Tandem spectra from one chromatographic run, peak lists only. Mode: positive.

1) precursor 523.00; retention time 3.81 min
523.07 (56), 523.00 (100), 453.70 (68), 450.55 (65), 443.55 (64), 442.23 (48), 416.12 (68), 412.59 (47), 409.70 (45), 404.76 (69), 395.74 (51), 395.26 (48), 385.25 (64), 366.89 (44), 357.65 (57), 348.27 (73), 342.63 (67), 330.44 (44), 326.23 (52), 312.28 (55), 188.91 (49), 128.53 (49)

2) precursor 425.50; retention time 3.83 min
405.67 (55), 403.62 (53), 398.62 (59), 364.98 (68), 362.67 (79), 362.64 (59), 360.63 (64), 359.41 (100), 359.04 (76), 355.69 (67), 338.76 (74), 329.69 (64), 306.22 (67), 303.00 (59), 292.97 (59), 262.97 (65), 254.92 (70), 249.75 (74), 191.68 (62), 187.99 (83), 174.00 (61), 153.08 (56)

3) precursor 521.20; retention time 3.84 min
507.20 (100), 506.90 (29), 503.01 (32), 498.71 (31), 490.87 (35), 486.55 (30), 481.21 (32), 480.70 (30), 453.73 (41), 442.22 (38), 434.23 (27), 432.72 (32), 424.22 (38), 400.62 (36), 394.61 (31), 388.65 (42), 376.64 (36), 369.67 (35), 354.86 (28), 336.90 (46), 324.28 (29), 286.80 (39)

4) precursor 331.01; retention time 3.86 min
331.02 (100), 329.00 (20), 306.86 (39), 306.40 (13), 295.73 (23), 294.74 (39), 274.73 (28), 272.75 (27), 270.77 (39), 269.77 (29), 242.77 (9), 242.10 (5), 231.92 (44), 231.79 (7), 225.77 (20), 213.02 (43), 210.82 (44), 198.81 (31), 166.90 (23), 104.97 (38), 77.38 (21)

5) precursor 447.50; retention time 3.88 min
444.98 (64), 414.76 (52), 414.62 (89), 402.60 (40), 392.63 (37), 390.81 (71), 380.69 (92), 363.05 (52), 357.84 (52), 352.17 (98), 346.70 (53), 341.66 (45), 336.97 (55), 323.04 (56), 322.63 (77), 321.84 (66), 237.97 (40), 230.80 (40), 208.30 (73), 166.49 (81), 161.02 (58), 133.01 (100)

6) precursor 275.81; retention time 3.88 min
264.21 (33), 256.11 (27), 236.81 (40), 235.81 (29), 234.82 (80), 224.81 (27), 218.83 (29), 218.04 (35), 216.85 (32), 212.78 (36), 203.80 (36), 198.82 (100), 180.85 (27), 169.83 (34), 162.84 (27), 134.86 (46), 134.03 (31), 129.24 (29), 107.01 (25), 105.00 (34), 94.99 (42), 79.74 (33)

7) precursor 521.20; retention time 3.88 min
521.44 (51), 521.41 (58), 521.09 (56), 520.97 (58), 518.91 (51), 515.48 (45), 498.20 (100), 489.24 (53), 488.72 (53), 481.91 (49), 480.55 (45), 472.34 (63), 452.98 (61), 445.09 (78), 442.38 (59), 442.22 (48), 440.58 (44), 429.60 (46), 386.25 (57), 358.24 (49), 174.99 (60), 165.99 (50)

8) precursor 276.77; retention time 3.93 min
252.81 (29), 244.95 (33), 236.85 (29), 234.82 (100), 230.80 (31), 217.81 (60), 217.29 (49), 216.81 (74), 209.80 (38), 200.81 (34), 198.84 (34), 198.81 (57), 190.93 (31), 174.89 (42), 165.00 (32), 159.02 (45), 156.96 (35), 152.87 (33), 134.87 (42), 126.93 (32), 118.88 (30), 45.76 (34)

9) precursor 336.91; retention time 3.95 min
334.99 (48), 313.93 (53), 312.74 (35), 310.74 (33), 309.82 (38), 295.74 (80), 292.76 (44), 282.98 (35), 277.76 (44), 276.74 (100), 273.73 (50), 261.96 (35), 261.26 (55), 260.74 (53), 258.75 (34), 256.98 (38), 247.98 (43), 230.96 (39), 223.26 (60), 186.80 (37), 152.86 (44), 48.24 (48)

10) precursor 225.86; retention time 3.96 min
220.75 (41), 212.79 (32), 210.31 (49), 184.86 (37), 182.99 (34), 178.87 (48), 176.88 (34), 174.89 (50), 170.02 (42), 166.86 (35), 162.98 (33), 156.88 (79), 148.11 (46), 142.88 (33), 138.88 (100), 130.92 (36), 120.89 (38), 109.92 (38), 98.91 (54), 90.36 (48), 59.15 (43), 50.44 (37)

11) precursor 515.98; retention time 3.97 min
515.98 (100), 513.48 (19), 512.95 (26), 490.56 (26), 469.98 (20), 424.58 (21), 415.62 (21), 412.16 (22), 406.81 (18), 396.70 (25), 381.68 (21), 368.62 (27), 367.64 (15), 360.91 (28), 338.69 (21), 253.99 (21), 177.01 (15), 172.94 (16), 143.99 (29), 134.01 (16), 133.01 (20), 121.99 (18)

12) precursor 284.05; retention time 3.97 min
281.87 (42), 260.76 (59), 252.77 (39), 242.76 (56), 234.81 (100), 233.77 (57), 226.79 (50), 224.76 (54), 223.79 (88), 220.28 (59), 217.78 (53), 216.83 (40), 212.82 (50), 208.82 (43), 204.29 (37), 186.27 (42), 175.05 (36), 168.83 (46), 148.93 (54), 119.25 (49), 99.99 (52), 80.47 (57)

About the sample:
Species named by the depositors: Bryozoans and Tunicates
Acquired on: maXis
Study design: Benthic interaction samples (mostly bryozoans and tunicates) were collected from ARMS plates in Moorea.
Preparation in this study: Extracted with ethyl acetate and methanol; UPLC-MS/MS on a Bruker maXis qTOF.
Extract: ethyl acetate and methanol
Method: UPLC-MS/MS qTOF maXis
Setting: ARMS plates, Moorea, Pacific Ocean
Project: Moorea Interactions 2014 UPLC-MS/MS qTOF Maxis
Repository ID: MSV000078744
